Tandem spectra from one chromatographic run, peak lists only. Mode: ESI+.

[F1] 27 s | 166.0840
mz,intensity
103.054,100
120.080,57
121.084,11
104.057,6
166.084,4
91.056,4
102.046,3
107.051,2
124.082,2
92.055,2

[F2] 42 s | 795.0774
mz,intensity
644.007,100
645.012,23
174.051,18
622.031,9
306.005,6
643.893,5
275.992,5
408.863,5

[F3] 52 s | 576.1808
mz,intensity
188.070,100
196.061,53
121.028,50
146.060,14
205.098,12
189.072,10
197.067,7
122.034,6
206.103,4
144.076,3

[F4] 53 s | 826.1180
mz,intensity
622.028,100
188.070,42
623.031,13
205.097,12
189.074,5
146.059,4
540.012,2
624.030,2
621.879,1
644.001,1

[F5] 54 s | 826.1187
mz,intensity
622.028,100
188.070,42
623.032,14
205.097,11
189.075,5
146.059,5
540.002,3
240.021,2
624.031,2
144.083,1

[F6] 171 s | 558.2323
mz,intensity
276.159,100
277.164,28
107.048,21
452.185,17
311.202,13
558.234,13
453.185,11
329.211,11
269.188,10
382.199,9

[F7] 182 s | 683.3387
mz,intensity
274.091,100
186.075,49
167.034,48
144.066,43
204.085,40
138.056,33
126.056,26
197.044,23
292.102,21
308.171,21

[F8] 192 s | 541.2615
mz,intensity
366.206,100
367.208,25
539.266,9
274.142,7
541.265,6
229.120,3
348.194,3
368.210,3
481.259,2
275.147,2

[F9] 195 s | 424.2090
mz,intensity
207.089,100
235.098,39
422.250,18
250.091,10
208.096,9
337.204,8
190.066,8
206.085,7
421.244,7
180.085,6

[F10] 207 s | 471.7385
mz,intensity
296.149,100
110.071,87
324.146,76
159.091,38
306.120,33
165.078,29
169.075,26
453.190,19
316.131,17
297.149,17

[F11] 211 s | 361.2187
mz,intensity
361.221,100
277.096,9
251.076,8
189.042,8
233.078,6
190.052,5
359.214,5
252.092,5
359.157,4
359.186,4

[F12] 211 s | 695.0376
mz,intensity
133.086,100
177.113,70
679.402,51
89.061,26
221.139,14
310.191,12
510.237,10
680.425,9
127.086,8
219.119,8

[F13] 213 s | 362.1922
mz,intensity
337.214,100
251.083,80
133.085,74
97.107,68
207.051,65
181.035,57
262.119,55
317.185,53

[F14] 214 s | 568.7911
mz,intensity
263.137,100
213.086,76
110.071,68
227.113,64
542.306,63
127.085,49
155.080,41
372.191,32
244.136,30
185.091,30

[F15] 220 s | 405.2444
mz,intensity
405.247,100
277.094,7
403.217,7
251.082,7
177.111,5
133.081,5
207.054,5
189.041,4
218.100,3
125.890,3

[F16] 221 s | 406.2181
mz,intensity
207.055,100
159.100,66
220.965,47
216.966,44
249.070,41
293.144,41
255.075,41
323.126,40
137.060,39

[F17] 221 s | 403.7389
mz,intensity
265.143,100
137.060,69
129.092,57
321.115,21
138.061,18
381.187,15
233.068,15
251.070,15
185.005,13
225.067,12

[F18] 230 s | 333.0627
mz,intensity
241.096,100
226.073,38
213.102,25
283.107,22
240.088,21
255.112,21
227.117,13
229.098,13
242.100,12
212.096,11

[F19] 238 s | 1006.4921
mz,intensity
263.138,100
1006.501,63
367.234,59
395.231,40
155.082,28
809.394,27
464.217,23
563.271,21
400.185,19
110.071,15

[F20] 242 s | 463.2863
mz,intensity
463.290,100
288.163,11
203.070,9
461.245,6
137.057,6
167.025,5
187.150,4

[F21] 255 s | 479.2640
mz,intensity
303.119,100
477.303,83
287.202,81
283.240,24
269.189,23
304.122,20
205.119,12
229.159,11
147.081,10
175.149,10

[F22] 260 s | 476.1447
mz,intensity
303.118,100
379.107,90
263.126,76
135.043,75
355.101,71
281.137,62
141.019,47
217.123,47
461.143,30
337.091,30

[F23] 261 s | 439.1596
mz,intensity
135.044,100
281.138,52
263.127,49
175.111,34
217.122,19
141.018,16
207.092,15
190.062,15
218.058,11
129.092,10

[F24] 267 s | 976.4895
mz,intensity
339.202,100
514.178,51
213.086,40
852.370,37
284.123,34
853.379,27
636.375,26
340.209,24
749.455,23
183.151,19

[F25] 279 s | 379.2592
mz,intensity
257.186,100
212.165,34
130.087,21
128.107,15
258.190,14
233.145,4
259.192,4
240.162,4
337.206,4
213.172,4

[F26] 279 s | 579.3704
mz,intensity
579.373,100
184.070,9
402.195,7
210.940,6
150.003,6
516.754,6

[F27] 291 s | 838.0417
mz,intensity
343.206,100
215.140,33
187.145,32
344.211,28
120.079,17
249.128,14
356.203,13
136.074,13
217.133,12
345.219,10

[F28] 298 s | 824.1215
mz,intensity
207.112,100
120.080,51
235.107,33
129.105,24
310.177,13
130.064,13
187.070,12
267.146,10
227.101,10
208.115,9

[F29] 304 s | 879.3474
mz,intensity
599.217,100
355.107,37
600.220,30
337.095,14
601.223,7
356.110,6
319.085,5
338.097,2

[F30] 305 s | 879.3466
mz,intensity
599.218,100
355.106,51
600.221,38
337.096,16
356.109,8
601.223,7
319.083,3
120.080,3
207.115,2
600.151,2

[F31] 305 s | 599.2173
mz,intensity
355.107,100
313.157,39
337.094,34
285.123,19
356.104,16
314.160,16
301.153,14
245.036,14
319.088,12
184.070,11

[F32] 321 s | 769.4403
mz,intensity
207.114,100
120.081,64
235.104,29
159.092,22
129.102,20
136.075,20
208.118,13
110.070,12
162.090,11
244.091,10

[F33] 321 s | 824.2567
mz,intensity
207.113,100
120.081,51
235.106,26
129.101,19
159.094,14
208.116,13
110.072,12
130.065,11
310.177,10
136.077,10

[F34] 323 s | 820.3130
mz,intensity
207.113,100
120.081,81
159.091,31
129.101,31
235.109,30
267.148,27
208.115,21
136.075,20
130.066,17
110.074,17

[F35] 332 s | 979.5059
mz,intensity
416.212,100
136.076,94
248.125,66
120.080,64
440.212,43
398.205,39
270.144,35
147.076,30
379.159,30
129.102,25

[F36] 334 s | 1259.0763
mz,intensity
416.214,100
248.124,33
417.217,23
147.075,22
440.216,20
270.149,18
136.074,14
230.114,14
398.201,13
702.341,10

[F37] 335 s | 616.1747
mz,intensity
616.177,100
557.164,52
558.166,15
614.180,7
557.116,4
559.164,3
498.156,3
555.165,2
543.153,2
557.070,1

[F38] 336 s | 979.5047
mz,intensity
416.213,100
136.076,77
120.081,72
248.125,70
147.077,42
440.212,35
417.210,23
216.098,23
270.143,22
173.127,22

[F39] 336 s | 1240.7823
mz,intensity
288.155,100
416.215,57
248.127,28
169.101,25
136.076,23
398.200,22
440.205,21
270.149,20
141.102,20
289.159,15

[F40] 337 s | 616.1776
mz,intensity
616.177,100
557.164,50
558.167,17
614.183,7
559.168,4
555.168,4
498.148,3
543.145,2
556.174,1
499.150,1

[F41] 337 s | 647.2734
mz,intensity
299.138,100
441.170,15
300.140,12
647.269,8
443.175,7
120.079,6
413.166,6
136.076,6
301.139,5
233.092,5

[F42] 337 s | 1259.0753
mz,intensity
416.213,100
248.124,45
417.218,30
398.204,24
440.215,22
270.143,17
147.077,17
136.075,13
120.080,12
702.336,9

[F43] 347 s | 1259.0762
mz,intensity
416.213,100
248.124,30
417.215,19
147.077,17
440.216,17
270.146,14
120.079,13
136.076,12
398.198,11
544.258,9

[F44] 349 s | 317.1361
mz,intensity
141.058,100
169.052,58
113.060,33
95.049,25
125.022,13
170.057,11
142.061,9
123.045,8
97.065,7
221.074,6

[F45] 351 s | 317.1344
mz,intensity
125.024,100
167.034,33
139.038,14
97.028,10
126.028,8
141.056,6
169.049,5
157.048,5
111.045,4
317.137,4

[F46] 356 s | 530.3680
mz,intensity
530.367,100
458.345,78
315.253,54
85.029,24
459.351,21
251.237,16
353.272,14
316.256,13
279.233,12
144.101,12

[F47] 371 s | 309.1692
mz,intensity
135.044,100
153.054,21
263.126,14
281.144,9
139.122,8
166.061,7
181.085,6
129.096,6
140.115,5
165.024,5

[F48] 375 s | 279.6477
mz,intensity
184.075,100
125.000,44
216.980,32
190.962,26
172.952,23
198.969,21
240.101,21
104.107,15
181.027,13
154.939,12

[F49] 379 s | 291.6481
mz,intensity
184.074,100
216.979,49
104.106,37
190.964,33
198.969,22
228.979,20
124.999,15
172.952,12
149.012,12
154.942,11

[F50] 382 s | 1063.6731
mz,intensity
520.340,100
544.340,92
184.074,53
521.344,27
104.107,27
545.343,27
1063.672,14
542.323,13
483.248,6
502.331,5

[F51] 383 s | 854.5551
mz,intensity
542.323,100
483.248,87
104.107,31
543.329,27
484.249,23
184.074,6
485.259,6
544.331,5
520.335,3
146.986,2

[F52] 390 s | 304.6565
mz,intensity
184.073,100
104.107,54
216.979,52
228.979,37
198.968,36
172.954,36
162.947,29
136.930,20
190.967,19
185.078,19

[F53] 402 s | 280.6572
mz,intensity
184.074,100
104.107,42
216.979,36
198.970,25
125.000,23
190.963,22
136.933,22
172.953,16
154.943,16
228.980,14

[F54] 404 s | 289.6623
mz,intensity
184.072,100
256.007,85
214.945,71
125.000,38
240.102,30
231.928,28
188.924,28
274.015,26
237.995,23
252.958,21

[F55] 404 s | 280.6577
mz,intensity
184.075,100
216.981,39
125.001,35
190.966,34
104.106,26
172.954,24
131.003,19
198.969,19
162.948,17
136.932,17

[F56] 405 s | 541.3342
mz,intensity
485.266,100
104.108,50
184.074,22
339.292,19
146.983,17
475.219,8
504.349,8
240.105,6
486.267,4
216.981,4

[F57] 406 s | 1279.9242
mz,intensity
184.075,100
522.360,29
758.575,23
523.362,11
759.577,10
104.109,7
1279.936,6
185.077,5
760.588,4
544.340,3

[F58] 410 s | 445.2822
mz,intensity
195.066,100
167.072,48
223.061,48
169.051,34
151.075,30
149.062,27
141.055,21
123.082,18
169.087,16
121.065,13

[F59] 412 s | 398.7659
mz,intensity
337.207,100
319.194,36
184.074,26
163.015,20
331.220,17
125.000,14
338.212,13
355.213,9
313.207,9
339.214,6

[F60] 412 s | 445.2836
mz,intensity
179.035,100
221.046,93
195.067,76
149.062,47
223.062,40
337.206,37
193.051,30
167.073,27
169.052,22
151.076,22

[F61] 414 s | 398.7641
mz,intensity
337.208,100
319.197,33
184.075,27
331.217,24
338.211,17
163.017,14
339.218,10
313.210,10
124.995,8
320.212,8

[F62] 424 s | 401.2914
mz,intensity
337.209,100
184.072,46
338.206,33
319.200,32
124.997,25
320.200,18
313.209,16
331.211,14
163.018,11
95.085,10

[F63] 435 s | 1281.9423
mz,intensity
184.074,100
524.374,48
758.575,39
759.578,17
1281.939,14
525.378,14
760.586,7
185.078,5
104.108,5
506.365,3

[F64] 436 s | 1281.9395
mz,intensity
184.074,100
524.375,42
758.574,31
759.576,14
525.377,12
1281.945,9
104.107,6
760.586,5
185.078,5
506.361,2

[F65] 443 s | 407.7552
mz,intensity
184.073,100
264.270,25
124.999,19
185.077,14
185.013,13
163.017,13
335.164,11
191.036,8
189.007,8
86.094,8

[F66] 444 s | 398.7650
mz,intensity
337.206,100
319.197,31
163.018,29
184.074,24
331.218,19
338.209,17
311.295,12
124.999,10
339.229,10
216.979,7

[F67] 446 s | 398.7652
mz,intensity
337.208,100
184.075,38
319.200,28
163.017,17
338.212,16
339.221,13
355.218,12
124.998,10
313.211,10
264.268,7

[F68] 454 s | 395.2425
mz,intensity
395.242,100
184.075,39
393.228,26
264.268,17
303.187,15
236.243,12
124.998,9
337.159,9
184.048,9
262.256,9

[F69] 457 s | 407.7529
mz,intensity
184.075,100
264.270,37
124.999,18
189.007,17
163.015,16
334.173,13
86.096,13
174.990,12
262.255,10
335.168,9

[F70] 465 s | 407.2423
mz,intensity
407.243,100
184.075,97
264.270,31
125.002,19
163.014,12
86.096,9
334.177,8
351.178,7
181.027,7
262.248,7

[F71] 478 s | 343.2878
mz,intensity
184.075,100
264.268,51
125.001,17
98.986,12
265.270,10
185.078,6
102.093,3
109.086,3
283.263,3
256.268,3

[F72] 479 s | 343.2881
mz,intensity
184.074,100
264.270,41
124.999,19
86.096,8
98.987,7
265.269,6
185.066,4
236.241,4
256.261,4
206.764,3

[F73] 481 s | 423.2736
mz,intensity
423.274,100
184.074,69
189.005,19
125.003,18
174.988,15
163.012,14
225.042,13
335.168,10
216.977,10
167.008,9

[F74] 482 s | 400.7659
mz,intensity
184.075,100
197.080,32
151.075,24
169.089,22
123.080,18
264.267,15
337.206,14
141.092,10
185.078,9
339.218,9

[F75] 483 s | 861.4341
mz,intensity
184.074,100
861.435,86
283.999,20
185.080,17
603.539,13
147.050,10
146.985,10
201.150,9
478.343,7
205.138,7

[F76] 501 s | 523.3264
mz,intensity
523.327,100
521.311,86
184.075,19
465.248,14
467.264,8
466.252,4
104.107,2
521.211,2
409.192,1
468.264,1

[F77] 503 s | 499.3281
mz,intensity
221.045,100
179.034,87
195.068,42
193.049,23
167.070,23
151.076,21
184.072,20
213.075,19
149.058,18
223.060,18

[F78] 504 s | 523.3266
mz,intensity
523.326,100
184.073,34
521.311,27
467.268,6
104.107,6
465.241,5
185.073,3
178.155,3
393.191,2
133.071,2

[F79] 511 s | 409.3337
mz,intensity
184.075,100
264.270,35
343.195,26
177.094,23
125.001,19
151.077,12
191.109,12
233.152,11
361.208,10
265.276,9

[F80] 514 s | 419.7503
mz,intensity
184.075,100
163.016,77
124.998,41
181.027,22
185.013,20
174.990,17
142.982,17
86.098,17
223.028,15
199.028,13

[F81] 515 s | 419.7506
mz,intensity
184.073,100
163.015,44
125.002,22
189.007,19
140.983,16
191.000,16
174.992,13
169.016,12
358.170,11
229.037,11

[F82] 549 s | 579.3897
mz,intensity
579.388,100
467.264,18
577.373,18
465.251,9
468.269,3
466.253,3
523.323,3
393.201,2
524.328,2
522.314,2

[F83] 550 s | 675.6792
mz,intensity
184.074,100
338.344,36
321.318,11
339.344,9
303.303,7
185.076,6
114.092,4
163.148,4
322.321,4
135.118,3

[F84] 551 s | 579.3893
mz,intensity
579.389,100
577.366,40
465.250,27
467.265,14
466.252,8
521.302,7
189.015,6
523.312,6
293.242,6
577.311,5

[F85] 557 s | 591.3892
mz,intensity
591.392,100
588.549,59
589.558,23
479.254,19
226.087,15
184.074,14
310.317,10
327.340,9
535.312,7
587.545,5

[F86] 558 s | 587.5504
mz,intensity
587.552,100
225.078,2
184.075,2
282.269,2
104.110,2

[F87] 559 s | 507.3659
mz,intensity
507.369,100
505.350,16

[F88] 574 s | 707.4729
mz,intensity
184.074,100
707.470,58
185.076,7
595.343,7
705.456,6
596.344,3
125.000,2
186.076,2
651.401,2
521.272,1

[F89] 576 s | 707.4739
mz,intensity
184.074,100
707.472,26
185.077,13
705.466,5
595.347,2
125.001,2
98.986,1
186.081,1

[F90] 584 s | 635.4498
mz,intensity
635.451,100
633.430,16
579.387,5
250.251,4
264.270,4
262.262,3
282.277,3
577.371,2
238.254,2
633.342,2

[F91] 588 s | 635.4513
mz,intensity
633.415,100
523.317,53
250.256,41
264.264,29
147.053,27
524.333,22
580.396,21
203.063,19
368.395,17
522.303,15

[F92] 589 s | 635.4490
mz,intensity
635.453,100
262.253,17
203.064,17
633.427,13
521.305,9
250.254,8
268.298,6
523.311,5
251.255,5
264.274,5

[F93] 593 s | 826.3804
mz,intensity
184.074,100
826.376,18
147.046,13
647.501,11
146.983,9
225.042,8
177.114,8
185.078,8
191.075,7
145.067,6

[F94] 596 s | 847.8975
mz,intensity
184.074,100
847.898,45
147.047,19
191.071,15
299.061,8
133.086,7
785.554,7
189.095,6
177.114,6
193.076,5

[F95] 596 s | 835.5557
mz,intensity
184.073,100
835.555,41
649.520,9
833.547,7
146.983,6
832.578,6
185.079,5
773.514,5
774.518,4
650.516,4

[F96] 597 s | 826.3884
mz,intensity
184.074,100
826.383,26
147.048,26
189.092,15
185.072,14
191.071,14
146.984,10
771.504,9
647.511,9
177.115,9

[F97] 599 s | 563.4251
mz,intensity
282.280,100
310.310,80
563.429,42
561.407,24
299.306,22
309.327,19
281.294,18
327.341,9
311.317,7
560.529,7

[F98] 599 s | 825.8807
mz,intensity
184.074,100
147.048,15
177.110,12
481.272,10
185.079,8
355.066,8
569.317,7
825.880,7
299.059,6
124.998,6

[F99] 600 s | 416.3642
mz,intensity
151.076,100
150.067,22
191.106,18
416.363,14
152.081,14
177.091,5
123.078,5
122.074,3
192.107,3
124.083,2

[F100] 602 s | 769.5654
mz,intensity
184.074,100
627.538,29
341.307,20
628.539,14
629.549,8
625.518,6
626.519,4
203.179,4
330.282,4
339.291,4

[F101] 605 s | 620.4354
mz,intensity
540.011,100
477.990,35
558.018,32
393.969,22
455.986,22
475.989,21
415.976,17
413.978,14
541.015,13
539.948,9

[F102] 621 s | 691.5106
mz,intensity
691.512,100
689.486,15
579.383,12
184.077,4
688.459,4
636.466,3
580.397,3
689.379,3

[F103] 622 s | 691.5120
mz,intensity
691.510,100
689.492,18
579.397,8
184.076,6
580.392,3

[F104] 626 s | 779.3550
mz,intensity
184.072,100
146.982,20
597.483,12
575.500,6
125.002,6
147.050,5
721.471,4
598.490,3
599.503,3
722.493,3

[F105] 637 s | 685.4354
mz,intensity
685.442,100
685.291,3

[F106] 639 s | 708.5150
mz,intensity
551.330,100
607.391,94
495.267,80
663.454,52
552.332,46
496.272,44
608.385,41
664.466,28
439.204,28
553.345,14

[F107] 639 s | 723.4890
mz,intensity
685.437,100
551.327,61
495.267,49
607.392,46
663.453,27
552.335,23
608.398,22
496.268,21
686.441,21
439.207,14

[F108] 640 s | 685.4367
mz,intensity
685.437,100
497.284,1

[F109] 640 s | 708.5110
mz,intensity
551.329,100
495.266,90
607.390,71
663.454,44
552.331,36
608.396,34
496.268,28
664.454,21
439.203,19
553.342,11

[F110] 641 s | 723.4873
mz,intensity
685.436,100
551.330,74
495.266,60
607.391,52
663.453,31
552.333,28
496.270,25
608.393,20
686.440,18
439.205,14

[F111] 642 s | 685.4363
mz,intensity
685.436,100

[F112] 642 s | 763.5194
mz,intensity
184.074,100
101.071,36
185.078,11
760.592,6
186.075,4
147.047,4

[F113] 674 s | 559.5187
mz,intensity
559.518,100
208.766,4

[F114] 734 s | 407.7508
mz,intensity
163.015,100
184.072,86
335.167,59
124.999,44
333.151,39
189.007,37
174.991,24
86.097,22
181.027,21
191.001,21

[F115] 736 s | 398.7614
mz,intensity
337.204,100
163.015,35
319.193,34
339.219,34
184.073,23
331.216,20
115.960,18
338.210,16
313.203,16
133.971,11

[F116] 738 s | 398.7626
mz,intensity
337.204,100
133.970,39
115.960,37
339.218,26
338.209,25
163.016,20
124.999,16
319.195,16
184.072,14
331.215,12

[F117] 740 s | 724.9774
mz,intensity
701.962,100
703.958,44
683.957,28
681.953,28
582.017,22
711.962,18
702.964,12
602.022,9
724.980,9
713.955,6

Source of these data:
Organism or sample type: Homo sapiens
Instrument: maXis
Material: plasma
Project: S aureus infection biomarkers
MassIVE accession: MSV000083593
